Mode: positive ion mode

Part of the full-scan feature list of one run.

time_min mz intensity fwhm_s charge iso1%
8.30 228.199 4.1e1 8 - -
8.33 211.172 1.3e1 5 - -
8.33 140.985 9.9e0 4 - -
8.34 140.961 1.2e1 4 - -
8.34 107.075 5.1e0 5 - -
8.35 165.987 8.1e0 13 - -
8.35 184.988 1.7e1 7 - -
8.36 111.521 1.3e1 9 - -
8.37 111.983 2.4e1 18 - -
8.39 115.968 2.2e1 22 - -
8.39 112.964 1.3e1 8 - -
8.40 228.200 1.7e1 3 - -
8.40 114.971 1.7e1 5 - -
8.40 139.991 1.6e1 3 - -
8.41 109.100 7.1e0 4 - -
8.41 155.002 3.5e1 5 - -
8.41 201.012 2.7e1 6 - -
8.41 102.092 1.7e1 9 - -
8.41 169.976 1.3e1 3 - -
8.44 130.008 7.3e0 4 - -
8.46 241.886 2.2e1 6 - -
8.46 113.017 1.1e1 8 - -
8.48 114.081 7.8e0 3 - -
8.51 114.971 1.5e1 5 - -
8.52 126.968 9.0e0 5 - -
8.52 155.003 3.9e1 6 - -
8.52 143.959 1.2e1 4 - -
8.53 100.012 1.0e1 4 - -
8.55 102.090 2.0e1 4 - -
8.55 111.989 1.5e1 4 - -
8.55 303.889 1.0e1 7 - -
8.56 185.993 1.5e1 4 - -
8.56 112.517 9.8e0 5 - -
8.57 128.955 4.6e1 11 - -
8.57 169.983 1.1e1 4 - -
8.58 158.008 1.7e1 3 - -
8.59 114.970 1.2e1 3 - -
8.59 144.973 7.5e0 5 - -
8.60 145.926 1.0e1 3 - -
8.62 182.984 3.0e1 4 - -
8.63 130.014 9.1e0 5 - -
8.64 201.012 2.3e1 5 - -
8.66 147.970 7.1e0 6 - -
8.67 171.991 1.2e1 5 - -
8.67 100.013 9.1e0 5 - -
8.68 186.960 3.8e1 4 - -
8.68 112.956 1.0e1 2 - -
8.68 111.524 1.7e1 5 - -
8.68 140.956 5.1e0 5 - -
8.69 140.994 1.8e1 3 - -
8.71 155.002 3.8e1 10 - -
8.71 113.020 1.1e1 5 - -
8.72 111.986 2.1e1 7 - -
8.73 185.991 2.2e1 3 - -
8.73 114.971 1.1e1 6 - -
8.74 100.014 7.1e0 2 - -
8.75 201.010 3.5e1 12 - -
8.76 149.027 5.1e0 3 - -
8.78 159.972 1.2e1 5 - -
8.78 140.961 5.1e0 6 - -
8.79 100.510 2.5e1 42 - -
8.79 139.990 2.2e1 7 - -
8.79 187.958 6.1e0 4 - -
8.79 144.985 8.1e0 4 - -
8.81 169.985 1.8e1 5 - -
8.81 141.000 1.5e1 5 - -
8.81 117.943 8.1e0 8 - -
8.82 102.014 7.1e0 9 - -
8.83 155.004 3.4e1 7 - -
8.83 158.009 1.5e1 7 - -
8.83 242.902 7.1e0 3 - -
8.83 110.519 6.1e0 4 - -
8.83 116.975 6.1e0 5 - -
8.84 111.520 1.8e1 8 - -
8.84 185.986 1.5e1 3 - -
8.85 110.524 6.4e0 5 - -
8.86 130.969 4.5e1 17 - -
8.86 110.019 3.1e1 31 - -
8.87 125.969 8.1e0 4 - -
8.87 153.986 7.1e0 4 - -
8.88 113.022 1.1e1 6 - -
8.88 130.010 7.1e0 3 - -
8.89 275.204 4.1e1 3 - -
8.90 364.152 1.0e1 4 - -
8.91 169.983 1.5e1 4 - -
8.92 111.524 1.7e1 8 - -
8.92 102.013 1.2e1 3 - -
8.93 111.983 2.1e1 7 - -
8.93 184.985 1.5e1 6 - -
8.94 154.999 3.9e1 5 - -
8.94 185.987 1.7e1 7 - -
8.94 126.954 6.1e0 3 - -
8.96 143.969 2.1e1 4 - -
8.96 158.009 1.8e1 5 - -
8.96 107.071 5.1e0 6 - -
8.96 115.968 2.4e1 9 - -
8.96 171.994 1.2e1 5 - -
8.96 114.975 1.1e1 6 - -
8.96 140.993 1.1e1 4 - -
8.97 102.094 2.3e1 14 - -
8.98 113.018 1.1e1 11 - -
8.99 112.967 1.4e1 13 - -
9.00 186.962 4.8e1 14 - -
9.01 156.973 8.3e0 4 - -
9.01 144.990 5.7e0 4 - -
9.03 112.519 1.8e1 5 - -
9.03 169.982 1.2e1 7 - -
9.03 117.971 9.1e0 4 - -
9.03 153.987 7.1e0 4 - -
9.03 176.974 7.1e0 5 - -
9.04 241.889 2.8e1 5 - -
9.04 143.962 1.9e1 5 - -
9.05 110.521 6.1e0 8 - -
9.06 303.892 1.0e1 4 - -
9.07 111.522 1.6e1 10 - -
9.07 185.987 1.6e1 7 - -
9.07 155.000 3.5e1 6 - -
9.07 165.991 7.3e0 8 - -
9.08 111.985 1.8e1 4 - -
9.08 158.006 1.8e1 5 - -
9.10 258.895 1.3e1 4 - -
9.10 484.104 7.1e0 3 - -
9.10 400.221 5.1e0 3 - -
9.11 792.393 1.3e1 4 - -
9.11 177.053 7.6e0 5 - -
9.12 467.236 4.5e1 3 - -
9.12 281.108 3.8e1 5 - -
9.12 488.281 3.0e1 5 - -
9.12 489.243 2.7e1 3 - -
9.12 795.341 2.5e1 5 - -
9.12 425.139 1.6e1 5 - -
9.12 296.084 6.1e0 2 - -
9.12 101.074 5.9e0 6 - -
9.12 419.229 3.9e1 7 - -
9.12 489.108 3.0e1 3 - -
9.12 119.049 8.1e0 4 - -
9.13 143.962 1.6e1 11 - -
9.13 370.169 1.2e1 5 - -
9.15 117.964 9.2e0 5 - -
9.15 114.076 9.1e0 6 - -
9.15 130.010 8.1e0 3 - -
9.17 185.991 1.8e1 4 - -
9.17 142.958 9.1e0 3 - -
9.18 113.020 1.1e1 6 - -
9.19 258.890 9.1e0 4 - -
9.20 111.519 1.5e1 5 - -
9.22 155.000 3.7e1 10 - -
9.24 158.006 1.9e1 4 - -
9.25 130.009 1.2e1 6 - -
9.25 159.973 1.2e1 6 - -
9.26 126.966 7.1e0 3 - -
9.27 145.958 1.1e1 6 - -
9.28 110.021 3.1e1 20 - -
9.28 387.190 2.7e1 3 - -
9.28 172.002 1.3e1 4 - -
9.28 112.518 1.0e1 5 - -
9.28 125.963 8.1e0 5 - -
9.28 114.080 8.1e0 5 - -
9.30 111.985 2.4e1 4 - -
9.32 115.968 3.0e1 8 - -
9.33 113.017 1.4e1 7 - -
9.33 183.992 5.1e0 3 - -
9.34 201.011 3.1e1 18 - -
9.34 114.971 1.1e1 3 - -
9.34 102.021 9.1e0 5 - -
9.34 101.074 7.1e0 2 - -
9.34 149.030 5.1e0 7 - -
9.35 139.991 2.4e1 10 - -
9.37 112.958 1.4e1 5 - -
9.38 110.021 2.7e1 5 - -
9.38 156.986 8.7e0 4 - -
9.39 110.515 5.1e0 6 - -
9.39 144.992 5.1e0 4 - -
9.40 158.006 1.4e1 5 - -
9.40 130.009 1.1e1 4 - -
9.40 114.081 6.1e0 4 - -
9.41 100.011 7.1e0 9 - -
9.42 182.982 3.0e1 7 - -
9.43 201.015 2.9e1 13 - -
9.43 115.966 2.0e1 4 - -
9.43 143.957 1.7e1 5 - -
9.44 137.984 1.5e1 3 - -
9.45 186.962 4.4e1 4 - -
9.45 142.964 1.1e1 4 - -
9.45 101.510 6.1e0 10 - -
9.45 241.887 2.7e1 10 - -
9.46 138.996 7.1e0 5 - -
9.47 113.015 8.8e0 5 - -
9.49 140.962 1.0e1 3 - -
9.50 115.968 2.0e1 10 - -
9.50 100.016 1.5e1 3 - -
9.51 112.521 1.1e1 10 - -
9.52 169.982 1.7e1 10 - -
9.52 139.967 1.0e1 6 - -
9.52 130.017 7.1e0 5 - -
9.53 128.955 4.3e1 33 - -
9.53 155.004 4.2e1 13 - -
9.55 112.968 1.7e1 6 - -
9.55 112.517 1.1e1 4 - -
9.56 158.006 1.7e1 6 - -
9.56 243.886 1.0e1 4 - -
9.56 139.994 2.3e1 4 - -
9.56 171.990 9.1e0 4 - -
9.57 185.991 1.5e1 11 - -
9.58 153.985 6.1e0 3 - -
9.59 126.963 8.3e0 3 - -
9.60 111.984 2.4e1 19 - -
9.61 139.987 2.7e1 5 - -
9.61 201.012 2.4e1 4 - -
9.62 142.959 7.1e0 5 - -
9.62 149.022 6.1e0 5 - -
9.63 155.002 3.2e1 3 - -
9.63 111.522 1.8e1 14 - -
9.63 110.517 1.0e1 4 - -
9.64 102.508 5.1e0 7 - -
9.65 112.520 1.5e1 6 - -
9.66 159.976 1.5e1 3 - -
9.66 113.018 1.3e1 6 - -
9.67 117.961 7.1e0 6 - -
9.67 126.966 5.1e0 5 - -
9.67 102.089 1.1e1 5 - -
9.68 100.012 9.1e0 6 - -
9.70 139.990 2.3e1 4 - -
9.71 185.986 1.9e1 6 - -
9.71 171.998 1.1e1 3 - -
9.72 124.961 5.1e0 5 - -
9.72 156.969 9.1e0 4 - -
9.72 102.033 8.1e0 5 - -
9.73 102.131 1.0e1 3 - -
9.73 110.521 6.1e0 5 - -
9.76 101.073 1.0e1 3 - -
9.76 101.007 5.1e0 7 - -
9.77 114.073 7.1e0 4 - -
9.78 102.093 1.7e1 5 - -
9.78 112.518 1.1e1 3 - -
9.78 155.002 2.9e1 7 - -
9.78 201.009 2.6e1 7 - -
9.80 143.964 2.6e1 8 - -
9.80 111.987 2.0e1 7 - -
9.81 115.967 3.0e1 16 - -
9.81 102.097 1.4e1 6 - -
9.81 114.973 9.1e0 9 - -
9.81 147.967 6.1e0 5 - -
9.82 100.009 1.1e1 3 - -
9.83 241.888 2.6e1 16 - -
9.83 110.519 5.1e0 3 - -
9.83 158.008 1.6e1 3 - -
9.83 130.018 5.4e0 5 - -
9.85 102.131 5.1e0 5 - -
9.86 111.520 2.3e1 18 - -
9.86 102.036 7.4e0 6 - -
9.87 186.961 4.5e1 6 - -
9.88 183.084 4.5e1 5 - -
9.88 142.975 1.2e1 6 - -
9.89 145.927 9.1e0 5 - -
9.90 102.093 1.7e1 10 - -
9.90 159.972 1.3e1 12 - -
9.90 114.073 8.1e0 5 - -
9.90 110.524 5.7e0 4 - -
9.91 125.968 6.1e0 4 - -
9.94 184.002 8.1e0 4 - -
9.95 139.992 3.2e1 10 - -
9.95 130.972 3.1e1 6 - -
9.95 184.990 2.1e1 6 - -
9.95 159.965 1.3e1 11 - -
9.95 169.983 1.2e1 5 - -
9.96 102.127 5.1e0 5 - -
9.98 155.001 3.7e1 6 - -
9.98 171.990 6.1e0 4 - -
9.98 149.958 5.1e0 4 - -
9.99 204.971 6.1e0 4 - -
10.00 241.884 1.9e1 5 - -
10.01 101.069 7.4e0 5 - -
10.02 149.953 6.1e0 4 - -
10.03 130.007 1.1e1 8 - -
10.04 117.962 1.1e1 4 - -
10.04 114.970 9.1e0 7 - -
10.05 446.264 2.4e1 7 - -
10.05 112.958 1.5e1 6 - -
10.05 135.083 8.1e0 5 - -
10.05 113.018 1.3e1 14 - -
10.05 100.014 1.3e1 7 - -
10.05 502.300 1.2e1 6 - -
10.05 148.975 5.1e0 5 - -
10.06 139.986 2.8e1 3 - -
10.07 154.997 3.6e1 10 - -
10.07 110.521 9.1e0 8 - -
10.07 102.128 5.4e0 5 - -
10.08 111.985 1.7e1 9 - -
10.09 142.998 7.2e0 6 - -
10.10 130.969 3.5e1 17 - -
10.10 523.250 5.1e0 4 - -
10.11 102.092 2.0e1 4 - -
10.11 184.001 6.1e0 4 - -
10.12 140.997 1.2e1 8 - -
10.12 119.087 7.1e0 4 - -
10.13 186.963 3.8e1 5 - -
10.13 241.894 2.4e1 3 - -
10.13 100.017 1.0e1 3 - -
10.14 112.518 1.3e1 23 - -
10.15 110.018 3.2e1 9 - -
10.16 128.954 4.0e1 11 - -
10.16 201.010 2.5e1 5 - -
10.16 159.968 1.6e1 5 - -
10.16 185.987 1.6e1 6 - -
10.17 191.185 1.1e1 5 - -
10.17 149.958 5.1e0 6 - -
10.18 346.300 3.2e1 4 - -
10.19 112.966 1.2e1 4 - -
10.20 102.134 6.8e0 2 - -
10.21 102.022 6.8e0 4 - -
10.22 111.523 2.1e1 15 - -
10.22 138.993 6.1e0 4 - -
10.22 101.013 5.3e0 4 - -
10.23 253.222 6.1e0 3 - -
10.25 346.295 3.4e1 5 1 32
10.25 337.239 2.7e1 5 - -
10.25 171.994 1.0e1 6 - -
10.26 346.302 4.1e1 7 - -
10.27 360.317 3.0e1 5 - -
10.27 158.006 2.0e1 4 - -
10.27 390.326 1.4e1 5 - -
10.27 112.957 1.0e1 7 - -
10.27 110.520 6.1e0 8 - -
10.28 191.185 1.9e1 2 - -
10.28 169.976 1.2e1 4 - -
10.29 135.117 1.7e1 9 - -
10.29 516.330 1.2e1 6 - -
10.29 130.011 1.0e1 10 - -
10.30 335.262 3.9e1 5 - -
10.30 367.652 3.3e1 2 - -
10.30 705.345 2.4e1 3 - -
10.30 569.248 2.3e1 5 - -
10.30 615.299 1.5e1 5 - -
10.30 704.829 1.5e1 4 - -
10.30 730.775 1.1e1 5 - -
10.31 366.650 2.5e1 3 - -
10.31 243.213 1.6e1 7 - -
10.31 115.970 1.6e1 3 - -
10.31 704.842 1.6e1 5 - -
10.32 269.188 6.1e0 5 - -
10.32 121.108 6.1e0 5 - -
10.32 365.647 6.1e0 3 - -
10.33 368.155 4.1e1 6 - -
10.33 140.995 1.4e1 11 - -
10.33 114.973 1.3e1 5 - -
10.33 309.213 1.3e1 3 - -
10.33 700.373 2.3e1 5 - -
10.33 678.374 1.2e1 5 - -
10.33 113.015 1.1e1 5 - -
10.33 704.327 8.1e0 4 - -
10.33 101.071 6.1e0 3 - -
10.34 404.334 1.7e1 3 - -
10.34 165.988 1.1e1 4 - -
10.36 115.966 2.3e1 11 - -
10.36 406.183 7.4e0 4 - -
10.37 615.282 8.1e0 4 - -
10.38 367.146 4.6e1 4 - -
10.38 390.330 2.0e1 5 - -
10.38 140.958 6.1e0 5 - -
10.38 830.233 6.1e0 5 - -
10.38 128.955 3.4e1 23 - -
10.38 158.004 1.8e1 11 - -
10.38 156.984 1.1e1 4 - -
10.39 677.372 1.8e1 3 - -
10.39 499.301 7.5e0 6 - -
10.39 243.223 6.1e0 4 - -
10.40 186.960 3.7e1 14 - -
10.40 163.990 6.1e0 3 - -
10.41 154.999 2.9e1 2 - -
10.41 128.950 2.8e1 6 - -
10.42 142.979 1.5e1 5 - -
10.42 145.955 1.3e1 4 - -
10.42 100.010 1.2e1 4 - -
10.42 450.230 6.1e0 4 - -
10.42 153.959 5.1e0 5 - -
10.43 142.964 9.1e0 11 - -
10.43 153.976 5.1e0 4 - -
10.44 110.020 4.1e1 49 - -
10.44 143.962 2.5e1 24 - -
10.44 102.093 1.8e1 17 - -
10.46 412.226 2.0e1 5 - -
10.47 111.521 2.3e1 12 - -
10.47 171.998 8.8e0 3 - -
10.48 477.282 2.7e1 4 - -
10.48 169.982 1.2e1 5 - -
10.49 113.015 1.5e1 9 - -
10.49 101.506 6.1e0 4 - -
10.49 158.006 1.5e1 4 - -
10.49 213.896 6.1e0 5 - -
10.51 114.076 5.6e0 6 - -
10.52 114.968 1.1e1 5 - -
10.53 140.957 8.2e0 3 - -
10.54 100.011 1.2e1 3 - -
10.55 101.069 7.1e0 12 - -
10.55 779.287 6.1e0 4 - -
10.55 493.267 6.1e0 3 - -
10.55 368.149 2.9e1 8 - -
10.55 659.370 2.3e1 3 - -
10.55 184.991 2.1e1 5 - -
